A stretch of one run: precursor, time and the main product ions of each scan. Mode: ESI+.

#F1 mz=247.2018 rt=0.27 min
98.062/9, 98.983/8, 104.105/100, 128.032/5,
140.034/5, 145.081/7, 174.043/14, 222.978/8,
224.032/6, 247.204/11

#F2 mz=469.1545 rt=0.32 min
83.012/5, 178.032/5, 231.047/7, 231.084/85,
232.086/7, 243.050/10, 250.105/5, 258.046/4,
261.008/5, 261.058/100, 262.061/8, 267.066/5,
399.109/4, 435.309/4

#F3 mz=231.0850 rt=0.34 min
127.036/9, 131.990/20, 133.970/8, 142.926/7,
167.052/10, 186.950/12, 221.005/8, 231.083/100

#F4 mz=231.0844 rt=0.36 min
113.963/47, 126.058/74, 126.970/89, 129.049/74,
130.952/74, 131.974/58, 138.966/39, 168.972/47,
188.998/100, 190.990/60, 198.135/82, 208.997/87

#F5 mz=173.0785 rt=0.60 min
102.971/13, 105.932/21, 121.009/8, 132.008/12,
134.016/9, 137.031/13, 141.013/14, 145.924/8,
161.012/23, 162.029/5, 171.045/12, 173.079/100

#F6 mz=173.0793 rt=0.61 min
105.933/8, 109.023/7, 110.975/7, 125.987/9,
127.980/10, 128.026/8, 135.054/7, 150.013/9,
152.954/8, 160.019/8, 162.036/22, 164.020/8,
171.041/51, 173.078/100

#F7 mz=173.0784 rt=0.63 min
115.038/10, 127.000/14, 127.035/9, 128.948/9,
131.985/10, 133.016/12, 137.030/12, 150.012/9,
159.005/12, 159.962/10, 164.062/11, 170.044/9,
171.043/42, 173.079/100

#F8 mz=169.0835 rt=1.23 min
84.956/7, 97.994/7, 129.072/7, 130.010/11,
141.952/7, 149.005/8, 158.970/10, 161.012/6,
164.030/10, 164.986/10, 169.083/100

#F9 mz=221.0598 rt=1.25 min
121.030/4, 159.039/4, 159.973/6, 161.107/5,
163.049/6, 174.959/5, 185.082/15, 186.090/21,
198.048/5, 204.931/5, 208.924/5, 216.964/5,
219.013/5, 221.060/100

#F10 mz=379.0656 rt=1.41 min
144.993/6, 146.063/4, 147.044/18, 169.030/6,
183.099/4, 215.013/10, 232.988/4, 233.021/29,
293.031/6, 294.044/4, 316.921/6, 319.046/7,
361.034/5, 379.067/100

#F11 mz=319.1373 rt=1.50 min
200.180/8, 209.012/5, 261.133/16, 277.128/6,
312.927/7, 319.137/100

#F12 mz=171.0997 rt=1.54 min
81.070/5, 84.963/4, 95.049/5, 107.088/5,
110.035/8, 113.035/4, 131.926/5, 133.052/4,
134.019/8, 137.985/8, 153.092/15, 159.944/5,
167.949/4, 171.100/100

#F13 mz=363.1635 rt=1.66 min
172.942/5, 175.028/9, 251.972/9, 293.970/9,
297.871/8, 305.154/29, 306.164/7, 321.021/8,
363.159/100

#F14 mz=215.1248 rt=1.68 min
111.968/3, 149.940/6, 167.921/4, 172.955/5,
204.925/5, 215.127/100

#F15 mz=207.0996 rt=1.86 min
105.035/19, 110.061/12, 121.032/15, 145.059/12,
169.998/16, 171.042/10, 179.070/10, 189.127/17,
189.999/14, 191.123/12, 191.999/13, 200.060/10,
203.950/12, 207.100/100

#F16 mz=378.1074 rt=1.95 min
85.027/21, 128.946/18, 137.059/62, 179.067/47,
180.067/19, 185.044/24, 191.000/14, 197.081/100,
201.004/20, 202.880/15, 219.016/19, 227.082/19,
280.064/17, 376.154/19

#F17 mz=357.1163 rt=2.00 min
147.043/8, 160.052/7, 187.072/10, 197.124/7,
211.120/5, 234.063/9, 245.058/8, 248.941/7,
260.050/6, 267.063/6, 287.047/6, 341.223/11,
342.229/6, 357.114/100

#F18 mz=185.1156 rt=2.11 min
90.947/10, 115.963/15, 121.098/11, 130.968/13,
135.072/16, 146.046/13, 159.969/23, 161.969/23,
162.005/20, 162.982/11, 175.981/13, 181.041/12,
181.960/14, 185.114/100

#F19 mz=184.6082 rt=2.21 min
84.960/10, 109.088/12, 143.961/9, 145.015/23,
145.063/10, 145.142/5, 161.968/12, 162.014/12,
164.097/57, 167.110/10, 170.904/13, 173.102/100,
183.067/14

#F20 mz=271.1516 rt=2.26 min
109.033/6, 188.986/5, 193.004/3, 207.053/8,
228.012/6, 247.086/10, 248.087/3, 248.964/5,
248.986/5, 271.154/100

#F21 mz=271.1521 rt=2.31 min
85.098/2, 148.044/4, 156.981/4, 183.031/4,
213.110/2, 229.075/4, 247.083/3, 247.107/5,
252.170/3, 271.154/100

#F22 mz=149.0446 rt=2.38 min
131.931/10, 133.014/77, 139.015/15, 149.047/100

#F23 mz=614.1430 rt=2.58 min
127.026/16, 127.050/30, 219.019/16, 225.089/17,
254.028/18, 261.040/19, 287.055/25, 303.047/31,
361.027/44, 450.971/17, 460.082/19, 477.511/21,
552.129/18, 614.151/100

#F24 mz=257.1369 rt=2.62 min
116.985/8, 130.961/12, 148.042/13, 148.952/9,
154.081/11, 167.951/12, 173.004/10, 174.976/8,
177.061/8, 179.116/10, 191.029/10, 243.167/12,
253.088/12, 257.137/100

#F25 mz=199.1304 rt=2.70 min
100.000/7, 101.091/7, 118.946/7, 125.054/8,
126.956/7, 127.041/7, 128.950/7, 131.937/7,
147.050/7, 158.077/13, 162.135/7, 168.001/6,
176.995/7, 199.130/100

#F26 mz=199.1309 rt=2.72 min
87.073/5, 125.096/4, 125.981/4, 133.006/4,
137.039/6, 140.986/5, 146.905/5, 146.961/6,
147.044/8, 150.971/7, 157.119/6, 159.968/11,
196.149/5, 199.131/100

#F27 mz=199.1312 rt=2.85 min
130.021/8, 159.968/15, 169.120/7, 171.961/8,
176.970/5, 177.980/7, 199.131/100

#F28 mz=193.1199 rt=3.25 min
123.092/7, 135.045/14, 150.017/10, 168.950/9,
193.121/100

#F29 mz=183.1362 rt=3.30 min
112.950/7, 115.968/10, 117.966/7, 125.992/9,
141.960/14, 143.955/7, 159.971/18, 162.007/3,
163.971/5, 179.054/7, 180.020/9, 183.136/100

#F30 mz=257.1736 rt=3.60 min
97.994/9, 131.868/4, 144.002/8, 158.992/9,
162.082/9, 178.063/10, 190.995/7, 199.991/3,
200.944/9, 214.922/6, 217.058/3, 245.949/8,
247.137/7, 257.177/100

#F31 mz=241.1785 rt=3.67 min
118.945/12, 147.046/16, 157.978/9, 169.060/11,
173.997/12, 183.086/10, 189.042/10, 200.081/8,
200.972/8, 201.997/11, 210.932/10, 218.018/13,
229.995/8, 241.180/100

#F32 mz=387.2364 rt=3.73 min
125.142/9, 143.014/8, 155.976/9, 184.919/9,
274.956/13, 301.069/4, 320.392/8, 328.913/4,
347.064/5, 373.016/7, 385.197/12, 387.238/100

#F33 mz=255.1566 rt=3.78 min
81.071/4, 117.093/6, 125.989/6, 148.026/5,
149.055/4, 199.044/6, 200.058/5, 204.053/13,
213.924/5, 218.050/6, 225.037/4, 245.075/5,
250.934/6, 255.158/100

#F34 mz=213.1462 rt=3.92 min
95.083/3, 109.101/4, 127.978/3, 139.020/3,
142.029/3, 156.065/4, 159.064/4, 162.006/3,
181.132/4, 190.004/6, 193.988/3, 200.101/6,
203.059/3, 213.148/100

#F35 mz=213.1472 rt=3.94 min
115.083/6, 125.988/7, 169.054/3, 213.145/100

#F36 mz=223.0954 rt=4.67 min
114.934/13, 118.041/10, 200.001/6, 223.096/100

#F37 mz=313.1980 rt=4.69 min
125.062/6, 131.978/6, 187.065/7, 229.965/6,
231.143/9, 238.996/7, 257.998/9, 266.973/6,
272.948/7, 277.018/6, 290.923/6, 299.875/5,
311.265/7, 313.197/100

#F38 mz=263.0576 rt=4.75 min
169.036/5, 178.063/6, 180.987/9, 210.015/9,
223.056/11, 224.015/8, 225.027/22, 226.042/10,
261.155/8, 263.057/100

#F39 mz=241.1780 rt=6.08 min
81.031/100, 99.039/12, 110.064/12, 139.071/48,
141.955/10, 142.062/16, 153.088/10, 155.002/9,
183.133/34, 204.968/9, 209.067/10, 211.119/10,
225.075/10, 241.178/10

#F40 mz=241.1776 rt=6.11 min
81.029/100, 139.075/25, 142.063/35, 147.054/12,
153.089/22, 169.051/41, 183.138/34, 184.060/10,
188.147/13, 213.095/12, 214.106/13, 217.937/15,
237.992/14, 241.180/49

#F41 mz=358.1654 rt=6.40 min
105.020/2, 143.003/3, 147.043/3, 155.028/2,
158.996/2, 167.023/3, 177.010/3, 277.136/21,
293.065/4, 311.065/8, 317.182/2, 323.046/2,
330.142/2, 358.164/100

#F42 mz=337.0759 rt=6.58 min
75.025/5, 241.080/7, 280.459/11, 319.622/7,
337.079/100

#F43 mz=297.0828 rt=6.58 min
84.958/27, 158.016/21, 175.977/18, 209.016/25,
210.012/18, 212.997/18, 223.024/17, 225.045/39,
264.079/35, 266.999/77, 281.051/32, 283.033/100,
286.036/21, 288.979/20

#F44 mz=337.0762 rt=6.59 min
85.100/4, 223.140/5, 259.025/5, 277.941/4,
289.092/4, 299.064/7, 333.873/4, 335.213/7,
337.077/100

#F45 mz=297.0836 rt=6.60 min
140.985/43, 158.998/29, 195.943/32, 225.041/94,
227.024/29, 250.991/34, 251.978/32, 265.031/44,
265.333/29, 267.001/68, 267.998/29, 281.046/60,
283.038/100, 297.086/56

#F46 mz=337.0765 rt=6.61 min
224.981/9, 293.067/6, 316.855/16, 337.075/100

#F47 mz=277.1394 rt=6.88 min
79.050/3, 127.036/3, 131.000/6, 137.136/3,
147.033/4, 149.012/9, 156.036/33, 160.928/4,
196.112/3, 231.953/3, 233.127/5, 251.081/3,
273.922/4, 277.139/100

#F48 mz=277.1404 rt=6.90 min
121.100/8, 156.038/7, 157.041/12, 177.020/6,
177.053/9, 189.091/9, 193.990/6, 202.112/9,
217.019/6, 220.022/6, 235.024/6, 242.045/7,
270.053/8, 277.139/100

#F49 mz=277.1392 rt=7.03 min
111.079/8, 113.992/4, 147.040/6, 149.010/15,
156.032/12, 168.028/5, 205.027/8, 214.054/5,
214.910/5, 218.042/7, 246.941/5, 248.016/7,
248.960/5, 277.138/100

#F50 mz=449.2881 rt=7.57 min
199.089/10, 317.186/5, 326.191/7, 395.938/8,
415.171/11, 449.294/100

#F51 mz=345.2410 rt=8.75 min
116.001/4, 139.011/5, 169.991/6, 188.917/5,
189.128/7, 219.196/5, 227.932/15, 259.084/4,
261.016/9, 285.885/6, 301.166/5, 305.953/5,
328.998/4, 345.241/100

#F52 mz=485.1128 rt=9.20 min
189.026/2, 223.075/1, 238.848/2, 301.059/1,
310.178/1, 328.258/2, 359.956/1, 375.170/1,
413.238/1, 425.915/2, 444.218/1, 468.076/1,
483.338/2, 485.115/100

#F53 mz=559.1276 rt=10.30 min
80.948/3, 162.017/4, 206.013/1, 286.015/3,
301.061/3, 311.315/3, 357.064/2, 358.866/2,
454.786/3, 522.849/1, 557.383/2, 559.130/100

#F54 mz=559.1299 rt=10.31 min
223.066/1, 225.052/2, 226.048/1, 227.053/1,
261.228/1, 266.992/1, 299.057/1, 328.758/1,
355.074/1, 357.078/1, 372.106/2, 373.102/4,
520.159/1, 559.131/100

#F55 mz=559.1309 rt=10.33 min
107.967/1, 125.034/1, 165.020/1, 185.895/1,
225.037/1, 268.999/1, 300.053/1, 356.067/1,
357.063/1, 373.100/4, 375.106/1, 494.870/2,
503.027/1, 559.133/100

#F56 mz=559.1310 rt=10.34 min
259.180/1, 297.099/1, 299.089/1, 358.075/1,
371.104/3, 373.098/5, 375.092/3, 467.805/1,
506.859/1, 510.327/1, 516.137/1, 544.470/2,
545.104/1, 559.130/100

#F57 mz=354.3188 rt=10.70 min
113.064/8, 117.075/15, 131.092/10, 169.028/8,
173.995/14, 215.997/8, 245.232/8, 313.295/22,
314.294/9, 331.272/10, 331.303/100, 332.304/8,
333.300/11, 354.321/65

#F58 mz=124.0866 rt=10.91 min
82.063/17, 124.086/100

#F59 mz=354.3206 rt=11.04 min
87.969/11, 111.117/12, 113.076/9, 127.113/9,
147.086/11, 175.145/8, 216.926/12, 219.866/12,
301.923/10, 306.902/11, 313.287/11, 331.308/95,
332.306/31, 354.321/100

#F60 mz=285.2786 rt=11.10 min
83.021/12, 89.059/8, 97.065/10, 123.039/10,
131.117/7, 148.962/12, 172.958/14, 173.991/10,
178.923/13, 194.870/8, 243.130/12, 263.005/12,
279.999/8, 285.281/100

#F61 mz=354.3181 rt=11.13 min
75.022/10, 99.061/23, 117.071/15, 125.033/14,
131.088/10, 181.195/10, 184.982/10, 313.296/26,
331.306/56, 331.917/10, 332.306/13, 333.302/24,
349.311/15, 354.317/100

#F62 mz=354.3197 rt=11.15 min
107.053/9, 109.100/8, 158.971/10, 173.990/9,
211.040/9, 251.222/9, 296.292/11, 313.293/14,
314.830/9, 316.758/8, 331.305/98, 332.301/19,
349.331/15, 354.317/100

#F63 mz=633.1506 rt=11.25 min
221.081/1, 224.064/1, 226.040/2, 227.189/1,
287.007/1, 299.070/1, 320.045/1, 337.271/1,
358.062/3, 371.106/5, 373.098/5, 374.104/2,
430.084/1, 633.149/100

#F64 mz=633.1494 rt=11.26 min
87.981/3, 148.073/2, 224.067/2, 227.035/5,
231.983/2, 294.784/2, 297.082/3, 302.064/2,
357.056/2, 371.113/2, 373.093/5, 447.097/2,
447.129/2, 633.150/100

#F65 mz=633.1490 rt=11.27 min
223.071/2, 225.063/1, 285.010/2, 287.007/1,
356.070/1, 357.067/1, 371.101/2, 372.115/1,
373.102/3, 374.095/1, 391.132/1, 448.113/1,
631.183/1, 633.148/100

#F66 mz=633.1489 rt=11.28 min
152.073/2, 193.086/2, 223.063/2, 224.059/1,
331.792/2, 358.065/2, 371.100/3, 373.096/2,
373.143/2, 432.081/2, 571.714/1, 576.715/2,
627.116/2, 633.149/100

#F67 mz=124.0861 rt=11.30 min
123.060/11, 123.090/10, 123.963/20, 124.086/100

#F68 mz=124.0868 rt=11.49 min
123.071/6, 123.092/5, 123.964/9, 123.981/6,
124.007/4, 124.037/12, 124.087/100

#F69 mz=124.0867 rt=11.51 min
83.062/8, 124.086/100

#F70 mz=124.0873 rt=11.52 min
115.966/12, 124.086/100

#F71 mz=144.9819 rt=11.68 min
85.041/5, 121.966/100, 122.960/6, 123.969/4,
131.961/31, 144.984/52

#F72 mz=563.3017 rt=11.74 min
390.175/3, 405.214/3, 406.222/4, 419.228/5,
432.199/4, 433.208/3, 435.251/9, 436.254/5,
447.218/10, 448.265/4, 505.269/3, 535.268/7,
535.314/9, 563.302/100

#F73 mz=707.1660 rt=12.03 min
182.996/2, 225.070/2, 272.931/2, 285.010/2,
287.012/2, 294.189/2, 299.060/3, 359.027/2,
371.104/3, 407.877/2, 419.004/2, 429.096/4,
514.089/2, 707.170/100

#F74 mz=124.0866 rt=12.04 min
115.973/3, 124.087/100

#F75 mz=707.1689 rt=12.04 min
167.054/3, 224.062/3, 225.046/3, 225.061/4,
267.013/2, 274.091/3, 285.011/3, 300.063/4,
301.053/3, 357.071/2, 373.113/3, 374.098/2,
431.097/2, 707.169/100

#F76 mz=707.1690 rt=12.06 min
87.039/4, 266.998/3, 299.055/7, 300.067/4,
301.067/3, 331.841/3, 337.909/4, 391.268/3,
420.832/3, 430.080/3, 506.685/3, 670.015/4,
705.465/5, 707.170/100

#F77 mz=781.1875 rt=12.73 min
225.049/3, 282.053/2, 297.078/2, 301.059/2,
355.068/3, 356.067/2, 361.025/4, 371.101/5,
372.104/3, 373.102/2, 445.116/2, 447.117/4,
449.115/2, 781.190/100

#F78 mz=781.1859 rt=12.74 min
168.061/4, 183.045/3, 207.026/3, 225.044/4,
228.952/3, 265.083/3, 297.078/3, 298.093/3,
299.064/4, 300.088/3, 372.087/5, 431.084/4,
779.499/4, 781.185/100

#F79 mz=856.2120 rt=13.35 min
223.065/5, 224.060/6, 297.082/5, 355.063/6,
356.072/6, 371.108/10, 373.101/13, 374.094/6,
429.087/5, 446.119/12, 447.119/17, 448.122/5,
503.115/5, 856.212/100

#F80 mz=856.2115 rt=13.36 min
224.062/6, 225.047/6, 299.062/6, 299.077/5,
356.072/5, 357.067/6, 371.107/9, 372.105/8,
373.100/12, 431.090/6, 447.130/6, 448.118/5,
504.107/5, 856.210/100

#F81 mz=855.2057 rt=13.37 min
225.043/4, 281.049/5, 298.083/4, 299.063/8,
342.022/4, 355.071/9, 356.067/9, 371.103/19,
372.099/7, 373.093/9, 431.078/5, 445.128/5,
446.122/5, 855.207/100

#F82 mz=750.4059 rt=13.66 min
219.094/3, 331.143/7, 335.073/4, 471.155/5,
505.185/4, 631.427/3, 653.326/3, 693.347/16,
694.349/11, 695.338/9, 709.381/100, 710.379/49,
711.376/47, 712.390/13

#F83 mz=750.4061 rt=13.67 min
219.096/5, 331.146/3, 387.209/7, 487.181/4,
637.292/3, 653.310/3, 677.321/3, 693.346/15,
694.354/6, 695.348/9, 709.380/100, 710.386/39,
711.385/45, 712.381/13

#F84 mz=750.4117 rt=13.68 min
219.093/4, 331.150/6, 471.148/5, 487.181/4,
505.194/4, 653.320/5, 693.351/19, 694.350/10,
695.352/12, 696.363/4, 709.382/100, 710.386/49,
711.380/43, 712.388/16

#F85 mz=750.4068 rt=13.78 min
299.023/6, 331.145/6, 637.295/3, 693.350/12,
695.355/3, 709.384/100, 710.383/42, 711.384/42,
712.390/14

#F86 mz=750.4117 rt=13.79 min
301.021/4, 473.161/4, 487.193/3, 693.346/5,
694.370/5, 695.358/6, 709.384/100, 710.386/39,
711.384/42, 712.383/11, 713.384/4

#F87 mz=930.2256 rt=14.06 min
147.067/8, 285.013/6, 297.081/4, 355.075/8,
357.073/11, 359.035/6, 371.105/6, 372.101/6,
373.110/4, 374.090/5, 446.126/6, 521.133/6,
926.206/5, 930.226/100

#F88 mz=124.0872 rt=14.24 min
83.063/2, 124.087/100

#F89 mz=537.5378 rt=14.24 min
281.298/16, 282.281/100, 283.283/27, 284.283/5,
299.310/31, 537.539/70

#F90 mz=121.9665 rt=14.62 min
96.082/6, 121.967/100

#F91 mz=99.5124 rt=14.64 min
74.939/5, 83.995/5, 88.005/59, 89.002/18,
97.009/100, 98.006/16

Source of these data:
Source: Citrus medica
MS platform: maXis 4G
Study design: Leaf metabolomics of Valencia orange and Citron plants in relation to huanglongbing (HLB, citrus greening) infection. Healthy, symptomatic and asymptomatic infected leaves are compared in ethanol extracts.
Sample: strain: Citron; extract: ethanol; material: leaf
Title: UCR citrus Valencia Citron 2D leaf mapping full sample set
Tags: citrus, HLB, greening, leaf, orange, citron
